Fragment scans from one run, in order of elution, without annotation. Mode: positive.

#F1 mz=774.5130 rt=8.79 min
m/z (Th):
774.5131,772.4945,715.4974,714.4984,654.4695,602.3568,334.1602,306.1675,289.1658,117.0880
RA:
100,8,17,19,5,5,11,6,7,6

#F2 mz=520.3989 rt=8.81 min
m/z (Th):
520.3983,408.2785,296.1478,250.1419,232.1314,209.1190,191.1073,190.1227,181.1196,149.0942
RA:
20,9,19,100,14,9,32,20,11,9

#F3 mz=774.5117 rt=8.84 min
m/z (Th):
774.5148,772.4994,770.5406,714.4915,621.4164,563.3844,387.2271,335.1658,298.1433,288.1568
RA:
100,37,13,18,16,16,12,14,13,16

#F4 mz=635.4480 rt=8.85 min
m/z (Th):
635.4531,633.4355,619.5292,525.3213,524.3071,523.3266,522.3073,521.3124,249.0827,221.0862
RA:
100,61,6,7,8,34,18,21,7,6

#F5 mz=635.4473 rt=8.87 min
m/z (Th):
635.4477,633.4365,523.3265,522.3090,521.3116,505.3009,393.1827,338.2612,151.0742,115.0887
RA:
100,47,19,18,23,8,6,6,6,6

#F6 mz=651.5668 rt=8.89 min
m/z (Th):
651.5705,397.3489,369.3057,367.2883,352.2903,333.2912,218.1499,133.0877,116.0690,115.0841
RA:
42,23,85,29,24,22,18,23,22,100

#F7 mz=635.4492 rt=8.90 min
m/z (Th):
635.4456,633.4245,632.4493,525.3229,523.3324,522.3139,521.3033,346.2160,324.2801,127.0326
RA:
100,55,25,14,19,20,22,14,18,17

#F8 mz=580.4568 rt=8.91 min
m/z (Th):
265.1258,264.1223,262.1057,246.1063,236.1267,218.1189,192.1439,190.1226,168.0995,163.1120
RA:
13,100,24,19,30,31,25,40,12,29

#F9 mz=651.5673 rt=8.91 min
m/z (Th):
651.5640,370.3167,369.3131,367.3055,352.2857,351.2928,333.2876,237.2225,149.1328,115.0843
RA:
45,27,55,23,33,38,23,39,18,100

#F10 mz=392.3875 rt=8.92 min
m/z (Th):
392.3865,357.3377,325.0485,252.2361,219.2066,196.1681,170.1532,163.1466,153.1311,149.0219
RA:
100,16,13,13,15,16,17,15,13,21

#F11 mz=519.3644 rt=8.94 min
m/z (Th):
519.3606,408.2512,407.2406,333.3463,307.1064,252.0488,251.0467,250.1413,176.0761,149.1312
RA:
100,11,23,8,31,8,15,8,8,14

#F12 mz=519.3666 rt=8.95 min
m/z (Th):
408.2480,407.2429,288.9838,251.0907,251.0429,250.1477,191.1043,165.1647,153.0565,135.1202
RA:
66,100,37,39,60,47,36,39,36,39

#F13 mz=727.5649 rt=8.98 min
m/z (Th):
590.5154,589.5251,308.1139,294.2782,281.1370,257.2225,201.1639,197.0777,191.0636,133.0278
RA:
21,100,12,17,12,30,13,74,12,15

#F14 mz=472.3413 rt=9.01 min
m/z (Th):
360.2185,332.2159,314.2158,215.1792,215.1096,185.1253,185.0930,158.0919,157.1045,131.0813
RA:
100,79,27,37,24,19,29,34,21,25

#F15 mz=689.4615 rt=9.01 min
m/z (Th):
689.4581,575.4773,549.4758,548.4760,547.4709,395.3260,280.2665,129.0648,115.0844,109.0980
RA:
100,23,52,37,58,31,16,16,47,16

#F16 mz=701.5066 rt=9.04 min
m/z (Th):
701.5011,698.4725,647.5164,564.5081,563.4961,488.3051,459.3149,340.9890,225.0460,183.1304
RA:
100,13,8,12,48,8,10,8,8,8

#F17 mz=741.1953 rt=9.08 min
m/z (Th):
415.0345,359.0252,341.0155,299.0593,281.0484,239.0909,225.0419,221.0832,167.0517,149.0423
RA:
25,39,42,100,53,31,24,19,24,36

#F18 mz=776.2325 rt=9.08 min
m/z (Th):
371.1025,359.0295,356.0681,355.0706,341.0152,299.0614,297.0827,285.0092,281.0513,223.0609
RA:
14,35,22,100,17,21,19,24,25,25

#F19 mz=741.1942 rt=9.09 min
m/z (Th):
415.0375,359.0268,341.0210,299.0613,282.0516,281.0501,239.0926,225.0388,167.0526,149.0421
RA:
34,42,43,100,21,61,24,22,38,23

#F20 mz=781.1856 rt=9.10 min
m/z (Th):
781.1865,497.3049,360.0514,357.0777,356.0731,355.0659,323.1595,305.1512,225.0544,224.0634
RA:
100,16,20,17,21,51,24,27,16,29

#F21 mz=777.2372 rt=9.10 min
m/z (Th):
371.1059,360.0346,359.0266,357.0713,356.0653,355.0675,299.0638,285.0063,281.0425,223.0634
RA:
26,28,29,35,34,100,33,40,28,71

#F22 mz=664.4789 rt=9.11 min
m/z (Th):
664.4791,661.4910,552.3530,521.4623,440.2335,396.2318,380.1985,351.3157,351.2911,135.1150
RA:
100,16,48,16,16,14,15,20,17,16

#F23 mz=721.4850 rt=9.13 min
m/z (Th):
721.4874,719.5095,719.4724,661.4627,609.3611,578.5260,577.5211,267.0843,221.0774,123.1220
RA:
86,57,100,22,29,24,26,36,47,22

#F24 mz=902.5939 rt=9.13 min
m/z (Th):
902.6021,900.5929,842.5720,668.5684,544.4008,543.3126,520.2589,469.2784,360.1815,309.1260
RA:
100,13,17,8,8,9,8,9,8,10

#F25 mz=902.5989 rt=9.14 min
m/z (Th):
902.5950,900.5734,844.5662,843.5833,842.5496,790.4716,538.5369,388.2556,358.1807,183.1491
RA:
100,12,11,8,6,16,7,15,7,7

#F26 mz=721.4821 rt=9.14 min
m/z (Th):
721.4880,719.4626,661.4713,578.5164,577.5216,368.1716,290.1451,285.0947,267.0795,221.0729
RA:
100,65,25,38,67,34,23,33,29,45

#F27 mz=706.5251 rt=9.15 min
m/z (Th):
706.5243,595.4011,594.4083,564.5045,563.5056,482.2829,418.2564,352.1458,306.1301,239.2343
RA:
100,19,29,25,70,25,19,19,19,19

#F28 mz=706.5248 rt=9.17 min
m/z (Th):
706.5256,595.4114,594.3998,564.5250,563.5052,482.2792,370.1476,352.1375,324.1409,177.0878
RA:
100,12,44,15,17,35,12,12,12,15

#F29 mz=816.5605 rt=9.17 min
m/z (Th):
816.5598,815.0347,814.5403,756.5316,361.3258,349.1779,323.1163,304.9790,293.1694,134.0567
RA:
100,44,69,35,12,14,13,13,14,13

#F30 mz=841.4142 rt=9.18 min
m/z (Th):
675.3467,620.2876,619.2933,564.2297,563.2264,415.1758,219.1754,163.1106,149.0576,107.0487
RA:
20,34,72,37,100,15,15,20,13,25

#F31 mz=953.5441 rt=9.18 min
m/z (Th):
732.4293,731.4161,676.3513,675.3439,620.2901,619.2871,564.2291,563.2260,205.1153,163.1123
RA:
20,33,32,50,37,41,54,100,15,28

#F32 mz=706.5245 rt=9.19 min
m/z (Th):
706.5212,704.5629,595.3978,594.3954,569.4522,565.5129,564.5005,563.4996,548.3666,482.2767
RA:
100,13,13,26,12,13,30,70,12,34

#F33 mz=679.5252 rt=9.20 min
m/z (Th):
679.5206,595.4614,466.3308,465.3319,391.2574,369.3096,352.2793,335.1921,279.1330,115.0863
RA:
45,24,23,53,100,41,26,29,42,24

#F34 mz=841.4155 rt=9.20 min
m/z (Th):
619.2806,564.2384,563.2217,415.0412,362.1618,347.1551,317.1475,299.1267,219.1680,107.0477
RA:
59,42,100,12,16,14,14,12,16,23

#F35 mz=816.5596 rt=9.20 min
m/z (Th):
816.5571,815.0439,814.5358,756.5359,704.4429,362.1592,334.1823,306.9181,283.1081,238.1053
RA:
100,26,50,19,8,19,8,8,12,10

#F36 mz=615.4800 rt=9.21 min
m/z (Th):
469.3506,337.2351,309.2031,241.0717,223.0566,195.0622,193.1179,178.0904,177.0866,169.0479
RA:
11,34,15,10,6,9,42,7,100,9

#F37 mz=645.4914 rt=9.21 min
m/z (Th):
469.3451,406.2251,378.2265,337.2335,304.1522,286.1457,265.1688,193.1178,178.0932,177.0867
RA:
12,22,28,41,19,31,14,39,12,100

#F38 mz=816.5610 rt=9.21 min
m/z (Th):
816.5660,815.0311,814.5411,757.5327,756.5487,754.5137,362.1605,323.1081,320.1519,283.1183
RA:
100,14,28,7,10,8,15,8,8,8

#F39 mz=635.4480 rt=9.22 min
m/z (Th):
635.4529,633.4355,578.3692,524.3358,523.3228,522.3154,521.3062,412.1499,295.1017,175.1279
RA:
100,41,4,8,21,10,11,3,4,3

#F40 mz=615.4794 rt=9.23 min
m/z (Th):
469.3465,337.2283,309.2030,241.0684,223.0569,195.0652,193.1177,177.0870,169.0840,169.0493
RA:
21,21,49,41,29,41,61,100,31,74

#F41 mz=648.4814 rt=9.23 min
m/z (Th):
648.4846,490.3523,406.2166,378.2249,304.1531,286.1416,245.1160,193.1198,190.1185,177.0860
RA:
43,20,20,33,35,100,22,20,28,36

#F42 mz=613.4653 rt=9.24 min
m/z (Th):
241.0665,223.0579,221.0426,197.0803,195.0613,193.1150,179.0288,177.0854,169.0488,167.0672
RA:
45,53,100,56,82,58,53,94,50,38

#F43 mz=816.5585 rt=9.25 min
m/z (Th):
816.5526,815.0283,814.5412,756.5329,391.2762,364.1690,344.1492,321.1467,294.1715,225.0564
RA:
100,7,26,8,8,8,6,5,7,6

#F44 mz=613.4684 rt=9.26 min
m/z (Th):
241.0664,239.0527,223.0553,221.0437,195.0619,193.1175,179.0312,177.0823,169.0480,167.0731
RA:
69,39,50,88,49,30,41,29,100,44

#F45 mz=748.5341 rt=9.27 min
m/z (Th):
748.5278,717.5841,690.5277,689.5247,688.5108,666.5272,506.3462,340.2330,228.0866,164.0058
RA:
100,8,11,18,29,18,8,8,14,9

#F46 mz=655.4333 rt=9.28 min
m/z (Th):
655.4388,619.2390,351.2987,319.0654,221.0405,167.9917,163.0998,149.0647,132.0888,115.0860
RA:
100,23,19,17,33,18,19,21,20,33

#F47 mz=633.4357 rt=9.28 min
m/z (Th):
633.4324,523.3263,522.3201,521.3101,410.1980,272.1497,257.2248,241.0679,217.0853,147.1103
RA:
100,21,14,29,7,5,6,7,6,6

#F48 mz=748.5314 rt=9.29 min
m/z (Th):
748.5250,689.5134,688.5003,667.5327,636.4006,551.4839,442.2810,358.2230,246.0912,195.0020
RA:
100,11,19,8,11,6,7,6,7,7

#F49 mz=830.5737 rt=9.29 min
m/z (Th):
830.5768,828.5593,770.5642,769.5554,719.4630,589.5301,334.1621,332.1765,316.1432,217.1062
RA:
100,25,20,10,8,8,29,8,9,17

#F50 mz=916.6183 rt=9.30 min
m/z (Th):
916.6111,914.5955,913.6461,857.5837,856.5825,481.2094,378.1876,360.1747,342.1322,332.1809
RA:
100,12,6,5,12,5,13,8,6,7

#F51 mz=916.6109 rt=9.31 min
m/z (Th):
916.6078,857.5764,856.5858,854.5761,747.4850,378.1907,361.1902,360.1758,321.1665,316.1913
RA:
100,11,13,11,8,11,10,12,8,7

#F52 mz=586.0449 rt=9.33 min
m/z (Th):
586.0456,559.0272,558.0226,396.9518,393.9807,285.2189,281.1616,274.2677,189.1598,109.0998
RA:
48,13,100,16,16,13,19,19,17,15

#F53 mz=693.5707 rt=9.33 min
m/z (Th):
691.5086,691.4584,691.1321,395.3226,378.2931,377.3141,359.3142,335.1872,191.8983,116.0685
RA:
23,33,100,20,37,48,15,18,16,49

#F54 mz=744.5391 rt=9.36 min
m/z (Th):
744.5364,742.5298,632.4133,605.5424,604.5389,376.2481,350.1610,334.1611,217.1484,111.0390
RA:
100,18,15,6,11,6,7,9,6,8

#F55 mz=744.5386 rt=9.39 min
m/z (Th):
744.5328,742.5148,684.5182,633.3995,632.4188,630.3906,308.1484,239.0961,196.9012,188.1605
RA:
100,35,10,10,16,12,20,8,7,8

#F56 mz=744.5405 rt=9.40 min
m/z (Th):
744.5400,742.5220,684.5155,633.4084,632.4126,630.4050,572.3928,308.1480,234.1437,195.0006
RA:
100,16,13,7,17,8,7,13,7,10

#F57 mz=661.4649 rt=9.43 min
m/z (Th):
661.4603,549.3408,402.3104,308.1483,306.1285,279.1991,237.1056,216.1422,177.1699,123.1184
RA:
100,21,24,30,20,22,17,18,29,27

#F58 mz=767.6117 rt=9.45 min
m/z (Th):
577.5345,524.4131,406.9370,326.1551,309.1681,308.1495,290.1392,246.1503,216.1314,193.9831
RA:
14,14,16,31,17,100,15,12,13,15

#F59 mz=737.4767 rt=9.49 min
m/z (Th):
737.4739,734.4191,576.4218,575.4276,521.3895,309.1488,308.1463,290.1396,288.1191,262.1385
RA:
100,2,2,5,2,3,8,3,3,2

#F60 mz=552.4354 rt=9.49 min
m/z (Th):
552.4297,550.6287,550.5665,550.4756,308.1557,270.2409,262.2093,224.2375,156.9797,137.1345
RA:
100,15,20,11,14,40,12,30,12,14

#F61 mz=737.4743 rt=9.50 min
m/z (Th):
737.4745,575.4268,563.4926,308.1497,290.1372,280.1503,279.1324,263.1493,246.1438,244.1105
RA:
100,23,6,28,7,9,9,9,7,5

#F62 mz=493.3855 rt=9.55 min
m/z (Th):
493.3860,382.2640,381.2599,363.7896,318.8179,273.7660,270.1320,269.1366,245.8029,223.1013
RA:
100,27,86,6,4,4,6,19,4,5

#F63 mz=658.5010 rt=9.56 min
m/z (Th):
658.5020,656.4859,547.3802,546.3788,545.3096,544.3636,434.2505,322.1221,227.0859,225.0789
RA:
100,4,7,19,1,2,6,1,1,1

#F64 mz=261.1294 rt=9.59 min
m/z (Th):
261.1273,230.8661,215.0998,202.1066,199.8909,184.0966,164.1003,163.1266,161.0837,123.0908
RA:
100,8,7,11,8,8,7,8,7,11

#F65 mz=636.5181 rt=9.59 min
m/z (Th):
287.1702,282.1381,265.1167,264.1241,262.1060,218.1170,217.1115,192.1390,190.1106,107.0471
RA:
20,17,18,100,64,43,17,71,18,20

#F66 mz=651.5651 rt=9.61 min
m/z (Th):
651.5655,387.3231,352.2943,351.3021,334.2906,280.1151,263.0916,237.2212,116.0669,115.0840
RA:
16,15,23,40,20,15,15,23,19,100

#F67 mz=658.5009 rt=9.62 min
m/z (Th):
658.5041,656.4885,546.3714,545.3846,544.3591,432.2362,322.1288,219.1679,207.0629,95.0800
RA:
100,79,28,6,27,12,12,6,6,5

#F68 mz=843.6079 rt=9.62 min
m/z (Th):
843.6109,841.5963,784.6093,783.6000,732.5069,602.4211,518.2666,417.2823,311.1110,251.8682
RA:
100,7,10,23,7,7,7,7,7,7

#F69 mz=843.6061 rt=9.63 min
m/z (Th):
843.6082,784.6213,784.5943,783.5865,762.6177,761.6178,731.4920,435.2888,323.1603,311.1105
RA:
100,6,7,21,8,10,10,5,5,6

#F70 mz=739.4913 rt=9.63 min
m/z (Th):
739.4940,737.4929,683.4922,597.5114,575.4366,351.2094,336.2359,313.0892,173.1444,164.0068
RA:
100,18,16,16,66,17,19,19,16,18

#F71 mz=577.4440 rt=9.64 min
m/z (Th):
577.4387,575.4126,517.4026,271.1877,253.1743,225.1861,189.1538,165.1635,143.1081,127.0704
RA:
100,24,15,14,24,15,18,28,15,20

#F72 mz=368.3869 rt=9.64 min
m/z (Th):
368.3843,366.3387,284.2911,182.8802,178.1599
RA:
100,7,34,11,12

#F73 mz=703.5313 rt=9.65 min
m/z (Th):
594.3915,563.5039,425.3152,410.2881,380.2156,355.0718,337.2328,265.1736,193.1154,177.0876
RA:
8,8,7,5,5,5,32,26,11,100

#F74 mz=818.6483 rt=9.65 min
m/z (Th):
818.6484,708.5226,706.5297,660.5136,594.4045,547.4150,464.2429,439.2813,418.2544,392.2751
RA:
100,27,43,22,24,25,32,29,25,22

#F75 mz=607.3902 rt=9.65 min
m/z (Th):
552.3221,496.2752,495.2650,439.2043,383.1371,323.3067,310.2977,276.1579,174.0838,114.9716
RA:
16,15,100,20,23,21,13,19,12,12

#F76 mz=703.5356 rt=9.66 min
m/z (Th):
563.5139,425.3219,391.2954,354.2635,337.2339,265.1748,223.1079,193.1211,178.0884,177.0858
RA:
13,12,16,8,23,26,8,23,9,100

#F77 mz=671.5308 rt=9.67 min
m/z (Th):
671.5318,497.3775,374.2905,373.2806,353.2610,338.2397,337.2330,265.1751,193.1210,177.0870
RA:
100,5,14,83,6,8,35,15,22,91

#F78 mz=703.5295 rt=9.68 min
m/z (Th):
703.5333,594.4133,563.5042,436.2560,425.3300,337.2296,266.1775,265.1743,193.1220,177.0893
RA:
16,25,35,20,18,58,18,37,32,100

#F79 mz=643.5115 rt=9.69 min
m/z (Th):
498.3772,497.3853,353.2727,338.2256,337.2309,235.1685,194.1180,193.1183,178.0880,177.0864
RA:
11,12,5,4,41,6,7,37,14,100

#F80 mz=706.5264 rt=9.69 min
m/z (Th):
706.5322,704.5808,594.3851,564.5115,364.2048,337.2378,265.1860,263.1512,177.0874,115.0813
RA:
100,34,21,27,24,46,28,24,42,26

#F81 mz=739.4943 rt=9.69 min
m/z (Th):
739.4952,736.4922,671.5338,576.4365,323.1546,313.0930,223.0788,205.0876,163.0532,95.0868
RA:
100,7,9,7,8,10,10,9,8,7

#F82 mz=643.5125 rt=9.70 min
m/z (Th):
497.3782,353.2639,338.2353,337.2325,265.1762,194.1306,193.1179,179.1031,178.0889,177.0864
RA:
16,5,9,47,4,4,35,4,8,100

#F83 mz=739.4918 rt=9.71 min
m/z (Th):
739.4913,701.4280,671.5651,575.4534,571.3748,565.4856,342.1377,309.1355,221.0790,164.0083
RA:
100,6,4,4,3,3,3,9,3,5

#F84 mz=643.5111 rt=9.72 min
m/z (Th):
497.3807,409.2904,339.2434,338.2368,337.2349,194.1246,193.1190,193.0910,178.0901,177.0868
RA:
10,4,2,8,34,4,35,3,11,100

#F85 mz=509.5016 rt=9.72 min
m/z (Th):
309.3327,299.2971,283.2776,282.2803,281.2941,255.2596,254.2481,224.2308,207.9065,145.0966
RA:
17,28,27,81,17,21,100,30,16,23

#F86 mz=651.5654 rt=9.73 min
m/z (Th):
397.3343,388.3234,370.3135,369.3100,352.2937,351.3015,333.2854,219.2129,115.1114,115.0850
RA:
20,12,15,23,37,100,21,12,13,90

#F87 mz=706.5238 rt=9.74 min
m/z (Th):
706.5253,595.3987,594.3979,563.5065,550.4087,492.3508,372.2767,335.2134,177.0890,137.0680
RA:
100,24,22,21,19,14,15,16,18,28

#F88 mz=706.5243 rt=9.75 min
m/z (Th):
706.5209,595.4075,594.3913,563.4910,548.4004,482.2623,438.2831,418.2562,288.1114,95.0821
RA:
100,18,18,15,13,22,15,13,11,14

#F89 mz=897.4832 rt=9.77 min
m/z (Th):
676.3506,675.3522,620.2946,619.2924,564.2246,563.2319,415.1736,205.1196,163.1092,107.0467
RA:
14,20,19,50,15,100,8,7,10,12

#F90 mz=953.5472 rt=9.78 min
m/z (Th):
732.4305,731.4219,676.3580,675.3487,620.2870,619.2916,564.2266,563.2266,415.1776,163.1075
RA:
26,37,15,29,16,76,25,100,14,16

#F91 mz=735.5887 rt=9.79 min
m/z (Th):
735.5793,651.5413,522.3882,521.3869,409.2743,392.2620,391.2582,280.1370,279.1312,163.1098
RA:
16,13,15,30,19,19,100,8,32,7

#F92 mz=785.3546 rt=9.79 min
m/z (Th):
620.3107,564.2402,563.2335,457.1944,297.1092,219.1693,189.0930,163.1131,159.0791,149.0609
RA:
19,37,100,22,21,25,16,47,23,16

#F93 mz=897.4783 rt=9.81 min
m/z (Th):
676.3547,675.3517,620.2971,619.2823,564.2318,563.2256,471.2372,415.1743,164.1152,163.1092
RA:
27,51,18,61,26,100,12,26,12,12

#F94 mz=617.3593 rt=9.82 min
m/z (Th):
569.2867,551.2911,353.1223,352.1230,351.1210,333.1126,317.0790,220.1775,219.1723,203.1432
RA:
9,7,12,9,14,8,10,21,100,8

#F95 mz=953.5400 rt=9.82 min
m/z (Th):
731.4138,676.3536,675.3481,620.2937,619.2861,564.2294,563.2244,471.2258,415.1752,163.1089
RA:
50,25,39,17,50,32,100,13,19,31

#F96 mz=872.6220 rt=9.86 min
m/z (Th):
872.6232,870.5924,813.6129,812.6096,761.5084,701.4578,617.3546,362.1522,360.1508,269.1209
RA:
100,10,6,9,6,9,6,7,6,8

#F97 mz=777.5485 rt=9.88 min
m/z (Th):
777.5468,775.6786,775.5351,717.5410,665.4223,285.0888,267.0838,266.0752,265.0740,239.0869
RA:
100,12,26,13,13,12,30,18,15,14

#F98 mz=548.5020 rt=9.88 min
m/z (Th):
306.1392,305.1432,299.2792,284.2586,252.2595,238.2531,225.2380,224.2379,194.0169,121.0895
RA:
47,55,16,29,37,35,23,100,28,17

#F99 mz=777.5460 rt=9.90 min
m/z (Th):
777.5562,775.5344,718.5253,605.4108,493.2771,267.0835,265.0696,254.1015,249.0710,238.1749
RA:
100,40,15,14,20,35,15,15,24,14

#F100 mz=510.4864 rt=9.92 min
m/z (Th):
373.2231,334.1595,281.2941,273.2570,272.2576,271.0323,227.2553,226.2503,133.9747,109.0993
RA:
4,4,3,4,22,3,11,100,4,4

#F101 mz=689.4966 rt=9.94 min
m/z (Th):
689.5036,664.4186,578.3749,577.3648,554.4758,466.2444,465.2438,402.1055,214.9525,186.9625
RA:
100,7,21,29,7,9,34,7,7,8

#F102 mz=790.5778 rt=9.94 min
m/z (Th):
790.5817,788.5997,787.5799,786.6303,786.5872,678.4442,677.5493,577.3674,564.2416,380.1546
RA:
100,15,21,9,19,10,10,11,9,9

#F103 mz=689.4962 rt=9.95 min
m/z (Th):
689.4980,686.5353,686.4692,579.3728,578.3716,577.3716,554.4622,465.2543,410.1919,169.0531
RA:
100,4,5,7,11,22,4,9,3,4

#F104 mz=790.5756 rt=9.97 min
m/z (Th):
790.5728,788.5970,787.5822,786.5933,678.4504,675.4692,563.3328,548.3879,279.0849,148.1130
RA:
100,18,43,54,11,13,11,16,10,10

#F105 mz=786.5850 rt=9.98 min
m/z (Th):
786.5880,784.5709,784.1979,784.1349,674.4672,617.3803,562.3488,560.3170,337.1459,195.0056
RA:
100,15,4,4,20,4,5,6,5,5

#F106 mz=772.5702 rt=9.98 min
m/z (Th):
772.5728,511.3564,392.2740,391.2779,350.2435,335.2168,303.1180,267.0937,195.0100,124.0817
RA:
100,12,17,61,9,54,8,10,10,8

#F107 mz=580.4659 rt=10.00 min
m/z (Th):
580.4662,559.3657,552.1042,441.2032,325.2036,317.2369,299.2831,252.2825,221.9652,178.1208
RA:
100,5,5,6,5,6,6,5,5,5

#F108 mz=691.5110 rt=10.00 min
m/z (Th):
691.5128,689.4941,581.3958,580.3948,579.3856,578.3774,577.3679,467.2583,465.2454,395.3275
RA:
100,22,1,4,19,2,6,5,2,2

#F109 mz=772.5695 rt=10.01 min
m/z (Th):
772.5782,606.4812,391.2797,355.0680,336.2219,335.2202,322.2146,263.1938,223.1578,207.1366
RA:
100,22,29,20,13,58,15,13,20,21

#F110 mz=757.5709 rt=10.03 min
m/z (Th):
757.5685,691.5251,646.4460,645.4559,544.3548,515.3832,432.2545,431.2484,306.1975,195.0012
RA:
100,6,7,9,5,8,4,8,3,6

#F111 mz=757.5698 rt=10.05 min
m/z (Th):
757.5704,691.5144,646.4544,645.4448,533.3058,515.3775,432.2292,431.2501,259.1683,194.9976
RA:
100,6,4,14,4,9,4,5,3,10

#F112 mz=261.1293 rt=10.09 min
m/z (Th):
261.1300,232.8695,228.8888,226.8950,193.8866,179.0855,177.9446,171.0526,115.9632,113.9681
RA:
100,7,12,5,6,8,12,6,11,12

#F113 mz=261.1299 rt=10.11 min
m/z (Th):
261.1308,251.9205,215.8979,210.8835,202.8636,200.1137,190.8935,169.0999,136.9664,129.0699
RA:
100,10,11,7,7,8,7,10,9,9

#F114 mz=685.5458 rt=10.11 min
m/z (Th):
685.5470,682.5753,577.3805,465.2521,392.2936,391.2943,375.2961,373.2798,373.1262,115.0863
RA:
100,8,10,6,6,7,5,100,7,12

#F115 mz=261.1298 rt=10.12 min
m/z (Th):
261.1276,259.1898,231.9104,230.8721,203.0691,200.1154,193.8773,152.9729,143.9708,119.9765
RA:
100,7,8,10,10,7,8,7,4,14

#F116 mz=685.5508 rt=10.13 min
m/z (Th):
685.5608,683.4875,682.8010,577.3836,375.3016,374.2913,373.2814,352.3064,271.2047,119.0832
RA:
100,13,13,21,12,19,73,13,11,11

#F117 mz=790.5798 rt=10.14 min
m/z (Th):
790.5805,787.5977,787.0298,786.5974,678.4492,549.3791,520.3308,330.1748,268.0869,186.1026
RA:
100,15,10,8,10,8,7,9,7,7

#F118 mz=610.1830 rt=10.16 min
m/z (Th):
400.9822,357.0683,356.0704,355.0704,299.0609,285.0128,281.0550,266.9997,239.0907,221.0827
RA:
18,22,31,100,36,47,30,44,59,24

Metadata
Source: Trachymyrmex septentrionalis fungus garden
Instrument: maXis
Sample: method: C18 UHPLC, maXis Q-TOF ESI; material: fungus garden; extract: DCM:MeOH 2:1
Data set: 20180213 NSF FGA metadata MassIVE
